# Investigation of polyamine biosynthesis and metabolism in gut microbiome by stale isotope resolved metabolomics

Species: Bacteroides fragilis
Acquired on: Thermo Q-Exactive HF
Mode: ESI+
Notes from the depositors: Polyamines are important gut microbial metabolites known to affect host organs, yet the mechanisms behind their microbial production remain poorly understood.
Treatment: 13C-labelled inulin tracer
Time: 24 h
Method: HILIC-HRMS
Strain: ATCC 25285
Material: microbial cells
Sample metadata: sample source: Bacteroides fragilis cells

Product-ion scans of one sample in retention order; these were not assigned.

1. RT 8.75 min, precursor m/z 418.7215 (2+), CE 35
major | 329.1927, 226.1187, 155.0813, 127.0866, 70.0658
minor | 682.3602, 554.3042, 440.2244, 304.8696, 283.1404, 277.6560, 272.1711, 255.1450, 203.1118, 175.1191, 169.0608, 129.1022, 115.0868

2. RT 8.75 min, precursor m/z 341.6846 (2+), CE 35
major | 457.2515, 329.1928, 277.6557, 127.0867, 70.0658
minor | 554.3049, 440.2221, 439.2412, 306.1667, 278.1573, 269.1423, 255.1451, 226.1185, 175.1188, 155.0815, 129.0660, 115.0868, 101.0713

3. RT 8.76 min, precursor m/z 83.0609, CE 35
major | 83.0609, 56.0502
minor | 73.7664, 67.6437, 65.3578, 65.3441, 62.8824, 62.8573

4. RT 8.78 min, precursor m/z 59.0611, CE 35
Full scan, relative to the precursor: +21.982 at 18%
major | 59.0611

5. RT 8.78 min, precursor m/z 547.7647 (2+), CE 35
major | 781.3661, 780.3627, 752.3670, 610.2941, 582.2871, 513.2413, 495.2320, 485.2416, 390.6849, 343.1725, 315.1771, 268.1288, 171.0766, 169.0970, 155.0815, 147.0764, 141.1024, 127.0867

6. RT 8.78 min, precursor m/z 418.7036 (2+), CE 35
major | 329.1931, 226.1179, 175.1192, 155.0814, 127.0866, 115.0867, 70.0658
minor | 611.3249, 554.3044, 312.1663, 272.1714, 255.1453, 215.1140, 198.0874, 169.0607, 149.0232, 129.1024, 84.0812

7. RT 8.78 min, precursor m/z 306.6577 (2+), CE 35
major | 458.2347, 329.1926, 127.0867, 70.0658
minor | 440.2251, 278.1479, 272.1711, 255.1451, 213.0982, 198.1053, 175.1190, 158.0924, 155.0814, 146.0271, 132.0657, 129.1022, 110.0716, 84.0812

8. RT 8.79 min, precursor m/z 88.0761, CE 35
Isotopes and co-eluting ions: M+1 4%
major | 88.0762
minor | 72.0450, 70.0658, 67.9859

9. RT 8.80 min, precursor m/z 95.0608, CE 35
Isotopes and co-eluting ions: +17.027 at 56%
major | 95.0608
minor | 69.0453, 68.0502, 62.9467

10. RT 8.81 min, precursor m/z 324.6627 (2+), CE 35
major | 616.5094, 305.1815, 241.0814, 207.5554, 159.0762, 129.1024, 88.0398, 86.0968, 85.0290, 84.0812, 70.0657, 65.3678, 52.4070
minor | 404.6458, 130.9183, 80.3628, 70.9327, 65.4575

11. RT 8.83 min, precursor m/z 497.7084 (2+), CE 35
major | 436.1827, 187.0713, 165.1024, 127.0869, 102.0553, 84.0449, 70.0658
minor | 408.1876, 379.1612, 333.1553, 266.1132, 205.0818, 171.0764, 169.0970, 155.0814, 143.0816, 86.0969, 86.0605

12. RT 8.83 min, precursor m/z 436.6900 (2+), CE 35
major | 304.8631, 238.0711, 202.2498, 189.0867, 175.1190, 130.0500, 86.0606, 70.0658
minor | 400.2184, 316.1978, 304.8855, 274.1869, 159.0761, 129.1024, 127.0868, 101.0713, 100.0760, 84.0814

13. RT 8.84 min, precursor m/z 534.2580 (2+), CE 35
major | 840.3931, 487.2265, 229.1183, 226.1185, 186.1238, 155.0814, 129.1023, 127.0866, 84.0814
minor | 785.3779, 615.2830, 283.1396, 208.1080, 197.1035, 191.0660, 171.0767, 169.0972, 132.0655

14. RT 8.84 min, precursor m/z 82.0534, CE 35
major | 82.0530, 67.9242, 61.9504, 57.9971, 56.0502, 54.0346

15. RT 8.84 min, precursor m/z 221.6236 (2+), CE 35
major | 329.1926, 272.1713, 178.1226, 175.1190, 143.0817, 119.0492, 86.0605
minor | 221.6241, 180.0323, 162.0220, 156.0768, 134.0272, 129.1022, 110.0716, 72.0814, 70.0658, 68.0501, 58.0659

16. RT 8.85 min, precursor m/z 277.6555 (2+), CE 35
major | 400.2300, 329.1927, 155.0814, 127.0867, 70.0658
minor | 401.2332, 383.2041, 330.1962, 312.1667, 272.1715, 255.1450, 249.1451, 215.1130, 175.1189, 158.0925, 141.1022, 140.0818, 115.0869

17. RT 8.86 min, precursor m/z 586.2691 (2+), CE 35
major | 244.1290, 187.1077, 155.0814, 127.0867
minor | 986.4323, 985.4316, 957.4314, 929.4165, 928.4131, 900.4204, 760.3195, 416.1862, 229.1183, 227.1016, 226.1184, 188.1112, 171.0761, 129.1022

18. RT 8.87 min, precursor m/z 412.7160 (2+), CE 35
major | 396.1887, 348.6867, 263.6525, 258.1091, 226.1551, 171.0761, 155.0816, 143.0815, 129.1023, 127.0867, 110.0717, 101.0714, 86.0605, 84.0813, 70.0658
minor | 349.1895, 304.8695, 129.0659

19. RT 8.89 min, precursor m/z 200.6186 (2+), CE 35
major | 329.1928, 272.1716, 175.1189, 127.0868, 101.0712, 70.0658
minor | 330.1962, 312.1668, 255.1452, 215.1141, 158.0925, 156.0769, 155.0815, 140.0819, 136.5894, 130.0975, 129.0661, 116.0709

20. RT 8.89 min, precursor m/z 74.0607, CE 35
major | 74.0607, 57.0342, 56.0502

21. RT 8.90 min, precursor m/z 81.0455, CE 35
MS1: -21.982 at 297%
major | 81.0453, 54.0346
minor | 71.0655

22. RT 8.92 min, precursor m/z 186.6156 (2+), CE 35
major | 304.8744, 244.1655, 147.1129, 140.1071, 140.0705, 129.1024, 127.0868, 127.0329, 88.0221, 84.0815, 70.0658
minor | 301.1873, 207.2451, 130.0862, 84.0452, 70.9913, 70.9471, 62.9083

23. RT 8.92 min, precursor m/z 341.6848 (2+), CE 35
major | 439.2410, 329.1930, 277.6560, 70.0658
minor | 457.2520, 411.2458, 382.2193, 354.2249, 278.1579, 255.1452, 244.1290, 226.1186, 197.1032, 175.1189, 155.0816, 127.0868, 115.0869, 101.0713

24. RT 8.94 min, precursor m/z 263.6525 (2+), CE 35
major | 372.2240, 244.1661, 127.0867, 110.0716, 84.0815, 70.0659
minor | 373.2275, 301.1867, 235.1410, 219.1740, 175.1192, 155.0817, 148.1121, 147.1132, 129.1027, 73.4043, 70.4399, 65.0237

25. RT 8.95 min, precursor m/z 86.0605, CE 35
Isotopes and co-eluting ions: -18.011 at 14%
major | 86.0606, 69.0342, 68.0502
minor | 60.9545, 58.0659

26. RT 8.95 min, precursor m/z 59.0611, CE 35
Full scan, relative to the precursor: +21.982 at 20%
major | 59.0611
minor | 58.9775

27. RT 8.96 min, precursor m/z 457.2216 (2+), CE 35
major | 186.1235, 129.1023, 120.0657, 70.0658
minor | 601.2935, 393.1921, 255.1447, 244.1653, 226.1181, 224.1028, 191.0661, 157.0972, 155.0819, 127.0869, 115.0870, 102.0553, 84.0813, 74.0606

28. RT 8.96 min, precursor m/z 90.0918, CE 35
major | 90.0918, 73.9022, 72.0814, 70.9721

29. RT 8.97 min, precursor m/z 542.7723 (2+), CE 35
major | 788.3873, 479.2441, 478.7428, 404.2142, 386.2033, 242.1132, 226.1185, 187.1079, 171.0764, 169.0969, 155.0815, 145.0973, 143.0814, 141.1022, 136.0617, 129.1023, 127.0866, 86.0605

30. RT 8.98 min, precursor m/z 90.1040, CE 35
major | 84.1179, 74.0092, 72.0815, 71.0501, 70.9401

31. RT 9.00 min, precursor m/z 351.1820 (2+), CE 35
major | 531.2513, 472.1791, 374.8832, 332.7512, 266.1297, 255.7428, 171.0765, 143.1180, 136.0618, 132.0658, 129.1023, 95.0860, 86.0970, 86.0606, 84.0814, 84.0449, 70.0658, 62.9339

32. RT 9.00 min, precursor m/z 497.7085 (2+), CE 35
major | 436.1835, 333.1553, 266.1129, 205.0819, 187.0714, 171.0762, 165.1023, 102.0553, 84.0450, 70.0658
minor | 408.1883, 379.1612, 241.0817, 226.1186, 155.0815, 130.0501, 127.0865, 86.0606

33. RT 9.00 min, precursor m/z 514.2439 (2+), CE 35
major | 841.3792, 258.1093, 244.1294, 187.1077, 155.0814, 127.0868, 104.1073
minor | 784.3591, 616.2689, 304.8668, 226.1553, 226.1191, 169.0974, 129.1024, 115.0870, 110.0716, 86.0606, 84.0814

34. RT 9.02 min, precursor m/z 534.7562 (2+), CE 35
major | 840.3965, 487.2256, 229.1182, 155.0816, 132.0656, 129.1023, 127.0867
minor | 841.3966, 783.3734, 615.2836, 499.2260, 390.2109, 304.8669, 299.0624, 286.1402, 230.1218, 226.1186, 197.1034

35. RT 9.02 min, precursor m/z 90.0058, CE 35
major | 72.0814, 62.8801, 62.8433, 62.8287, 60.5412, 60.4990, 58.3104, 56.2384, 56.2085, 54.7002, 54.2210, 50.5837

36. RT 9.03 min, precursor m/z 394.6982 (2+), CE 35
major | 505.2359, 310.1473, 309.6455, 143.1180, 86.0969, 86.0606, 70.0658
minor | 618.2827, 506.2395, 304.8696, 245.1244, 171.1126, 171.0763, 143.0815, 115.0868, 72.0814, 68.0501, 65.6306

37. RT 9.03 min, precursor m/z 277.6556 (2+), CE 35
major | 400.2299, 329.1926, 255.1451, 155.0814, 127.0867, 70.0658
minor | 401.2326, 383.2035, 330.1960, 312.1660, 272.1715, 249.1453, 215.1136, 175.1190, 158.0926, 141.1021, 140.0817, 128.0900

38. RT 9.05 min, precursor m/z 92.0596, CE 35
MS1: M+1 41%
major | 92.0597, 67.9463, 65.0139, 51.0751

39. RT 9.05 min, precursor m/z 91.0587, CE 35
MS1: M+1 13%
major | 91.0588, 72.0814
minor | 65.9565, 58.9845

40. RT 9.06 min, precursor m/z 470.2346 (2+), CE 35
major | 625.3027, 455.2352, 171.0764, 147.0762, 86.0605, 70.0658
minor | 597.3087, 470.2347, 427.2404, 361.6831, 315.1665, 197.1033, 169.0968, 132.0656, 129.1023, 127.0866, 90.0553, 86.0969

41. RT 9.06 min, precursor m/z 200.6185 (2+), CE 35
major | 329.1922, 304.8647, 272.1716, 203.6832, 184.0900, 175.1189, 158.0922, 155.0813, 136.5895, 129.0659, 127.0867, 102.0552, 101.0713, 90.0554, 84.0450, 70.0658
minor | 255.1452, 84.0812

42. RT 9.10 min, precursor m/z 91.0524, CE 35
major | 88.8594, 84.2665, 68.1979, 58.5341, 58.5321, 58.4747, 56.4566, 54.4776, 54.3743, 52.5343

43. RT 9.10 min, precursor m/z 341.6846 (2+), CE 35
major | 439.2411, 277.6556, 70.0658
minor | 457.2513, 411.2451, 382.2198, 329.1930, 244.1286, 213.1232, 203.9571, 175.1189, 156.0767, 155.0813, 129.1022, 127.0867, 115.0868, 110.0714, 85.0289

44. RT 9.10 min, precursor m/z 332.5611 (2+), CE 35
major | 136.0618, 123.0555
minor | 428.0353, 348.0699, 304.8844, 304.8626, 244.1326, 232.0827, 202.1071, 173.0923, 147.1125, 137.0651, 129.1024, 128.0708, 124.0588, 97.0289, 84.0813, 70.0658

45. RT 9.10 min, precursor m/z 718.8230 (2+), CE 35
major | 1193.5149, 926.3986, 798.3381, 756.3265, 728.3312, 681.3190, 655.2959, 654.7935, 628.2673, 511.2511, 448.1994, 414.1982, 268.1285, 244.1290, 171.0763, 169.0971, 155.0815, 141.1022

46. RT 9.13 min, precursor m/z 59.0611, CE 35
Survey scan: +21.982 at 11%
major | 59.0611
minor | 52.9407

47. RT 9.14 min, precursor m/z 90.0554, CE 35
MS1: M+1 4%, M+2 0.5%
major | 90.0554, 71.2622, 71.2115, 68.4338, 65.6939
minor | 80.8546, 77.3866, 74.2709, 74.1965, 71.2992, 71.2596, 65.7555, 65.7057, 65.6537, 58.3723, 57.9749, 51.8103

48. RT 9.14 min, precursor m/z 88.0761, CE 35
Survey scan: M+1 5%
major | 88.0762
minor | 74.0520, 72.0451, 70.0658, 67.0810, 61.9424

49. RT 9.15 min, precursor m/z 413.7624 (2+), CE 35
major | 244.1653, 233.1651, 226.1548, 187.1075, 129.1024, 127.0868, 120.0810, 86.0970, 86.0607, 70.0658
minor | 566.3668, 304.8692, 283.6866, 171.0764, 156.0773, 155.0816, 90.0555, 84.0814

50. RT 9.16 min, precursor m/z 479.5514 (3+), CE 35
major | 798.3367, 534.2366, 533.7352, 533.2331, 448.7001, 448.1989, 299.0615, 268.1284, 244.1285, 223.0635, 201.1238, 171.0765, 149.0233, 129.1023, 129.0661, 127.0866, 101.0713
minor | 141.1020

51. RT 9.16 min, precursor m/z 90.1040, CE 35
major | 80.8149, 71.8639, 70.9853, 68.1875, 68.0900, 65.5392, 65.5285, 65.4227, 65.4134, 60.7669, 59.3786, 58.6159, 52.3288, 52.0880

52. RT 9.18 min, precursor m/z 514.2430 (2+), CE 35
major | 841.3792, 244.1291, 187.1077, 155.0815, 127.0868
minor | 842.3786, 784.3558, 756.3613, 616.2675, 226.1185, 205.1951, 188.1113, 171.0764, 129.1024, 116.0707, 115.0867, 110.0716, 86.0606

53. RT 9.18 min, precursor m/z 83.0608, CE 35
major | 83.0609, 56.0502
minor | 76.7074, 70.5769, 70.5109, 67.7757, 67.7729, 65.1432, 65.1266, 62.2700, 60.3053, 60.2870, 59.5095, 50.4230

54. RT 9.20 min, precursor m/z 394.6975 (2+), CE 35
major | 505.2357, 310.1470, 309.6455, 143.1179, 86.0971, 86.0606
minor | 618.2848, 506.2400, 448.2150, 304.8689, 245.1246, 171.1130, 171.0763, 144.1215, 143.0815, 90.0554, 70.0659, 68.0502

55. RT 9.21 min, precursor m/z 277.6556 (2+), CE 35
major | 400.2303, 329.1932, 155.0815, 127.0868, 70.0658
minor | 383.2036, 312.1668, 304.8672, 255.1453, 249.1449, 211.0713, 202.2202, 175.1191, 156.0774, 148.0607, 130.0500, 129.1024, 84.0814

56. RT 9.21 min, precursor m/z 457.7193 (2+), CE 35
major | 473.2462, 440.2239, 255.1452, 229.1298, 189.0871, 187.0716, 169.0606, 159.0765, 129.1022, 120.0658, 102.0553, 70.0658
minor | 230.0954, 184.0905, 155.0815, 141.0658, 127.0868, 84.0814

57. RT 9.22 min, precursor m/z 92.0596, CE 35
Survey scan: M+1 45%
major | 89.6511, 83.8274, 83.6802, 81.0959, 73.1946, 72.5040, 65.3085, 65.3009, 60.5477, 60.5420, 60.4595, 57.5436, 56.7048, 56.1127, 50.5825

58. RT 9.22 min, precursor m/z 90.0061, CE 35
major | 69.2346, 65.5146, 63.0932, 60.7342, 58.5287, 56.4191, 56.4080, 56.4000, 53.1279

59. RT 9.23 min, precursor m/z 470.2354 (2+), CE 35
major | 625.3045, 597.3102, 455.2355, 427.2407, 361.6823, 197.1032, 171.0763, 147.0763, 90.0555, 86.0606, 70.0658
minor | 626.3083, 485.2351, 397.2007, 315.1660, 214.1296, 169.0970, 141.1022

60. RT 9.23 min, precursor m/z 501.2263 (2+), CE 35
major | 758.3600, 645.3135, 380.1853, 379.6840, 329.1935, 299.1353, 199.0714, 173.0556, 171.0766, 156.0768, 145.0606, 143.0816, 129.1023, 101.0713, 86.0606, 70.0658
minor | 460.2331, 84.0450

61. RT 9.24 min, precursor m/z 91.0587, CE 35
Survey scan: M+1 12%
major | 91.0588, 87.8928, 72.0815

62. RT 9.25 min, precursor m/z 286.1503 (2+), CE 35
major | 416.2248, 286.1507, 127.0867, 70.0658
minor | 269.1244, 255.1450, 252.0974, 244.1655, 227.1025, 175.1189, 158.0924, 155.0813, 154.0610, 116.0708, 115.0868, 112.0872, 110.0716, 84.0450

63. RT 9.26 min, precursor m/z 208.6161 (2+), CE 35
major | 329.1926, 272.1715, 175.1189, 136.5894, 123.0554, 117.0661, 87.0446, 70.0658, 60.0451
minor | 273.1751, 255.1453, 215.1140, 165.1005, 158.0926, 145.0609, 140.0816, 139.0868, 129.1023

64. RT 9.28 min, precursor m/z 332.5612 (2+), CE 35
major | 136.0618, 123.0554
minor | 428.0361, 348.0702, 232.0829, 173.0922, 137.0652, 124.0587, 106.0290, 97.0288

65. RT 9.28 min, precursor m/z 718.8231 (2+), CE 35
major | 1065.4586, 926.3962, 798.3368, 756.3268, 681.3182, 655.2955, 654.7941, 628.2674, 617.2781, 511.2513, 448.1985, 414.1982, 268.1291, 244.1291, 171.0764, 169.0971, 155.0814, 141.1022

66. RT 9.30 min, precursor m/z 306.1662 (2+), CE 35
major | 457.2518, 329.1928, 155.0812, 127.0867, 70.0658
minor | 440.2249, 386.2150, 312.1667, 306.1641, 277.6556, 217.0821, 202.2121, 175.1191, 159.0767, 110.0714, 101.0713, 90.0554, 84.0450

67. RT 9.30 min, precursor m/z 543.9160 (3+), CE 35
major | 743.3854, 729.8416, 729.3425, 671.8299, 628.3155, 460.2347, 372.2242, 329.1928, 255.1449, 244.1653, 244.1291, 173.0558, 171.0764, 155.0814, 145.0608, 136.0617, 129.1024, 127.0865

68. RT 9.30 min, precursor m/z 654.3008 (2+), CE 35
major | 1123.5120, 1122.5138, 952.4230, 951.4292, 923.4287, 624.2957, 527.2469, 514.2368, 357.1768, 268.1294, 260.1237, 186.0874, 171.0765, 169.0611, 155.0816, 143.0814, 127.0868, 115.0869

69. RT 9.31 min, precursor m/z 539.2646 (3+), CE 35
major | 732.3424, 694.8511, 643.3392, 528.3138, 443.2292, 442.7267, 372.2242, 301.1871, 301.0587, 300.0623, 299.0613, 295.6556, 244.1652, 171.0763, 155.0813, 143.0814, 129.1023, 127.0866

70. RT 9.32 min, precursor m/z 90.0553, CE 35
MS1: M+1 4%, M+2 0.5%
major | 90.0554, 85.5583, 80.3406, 73.6991, 66.0479, 65.3648, 65.3594, 65.3524, 62.9053, 62.8786, 60.5479, 58.3040, 56.1866, 50.4784

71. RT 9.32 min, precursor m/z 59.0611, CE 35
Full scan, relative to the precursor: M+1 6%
major | 59.0611

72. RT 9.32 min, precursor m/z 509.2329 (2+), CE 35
major | 732.3262, 588.2739, 129.1023, 86.0969, 86.0606, 84.0814
minor | 733.3326, 586.2556, 442.2064, 258.1451, 244.1656, 201.1230, 171.1130, 171.0763, 155.0811, 127.0865, 127.0503, 102.0554

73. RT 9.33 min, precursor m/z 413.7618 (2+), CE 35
major | 283.6867, 244.1655, 233.1651, 226.1548, 155.0816, 129.1023, 127.0867, 120.0810, 86.0970, 70.0658
minor | 566.3663, 323.2073, 304.8671, 203.2304, 187.1076, 156.0770, 110.0714, 84.0814

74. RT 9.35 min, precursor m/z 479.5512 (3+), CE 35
major | 798.3395, 628.2697, 533.7347, 533.2327, 448.7016, 448.1990, 399.6732, 244.1291, 171.0765, 129.1024, 129.0660, 101.0714
minor | 299.0615, 268.1293, 223.0637, 190.0977, 149.0234, 127.0868
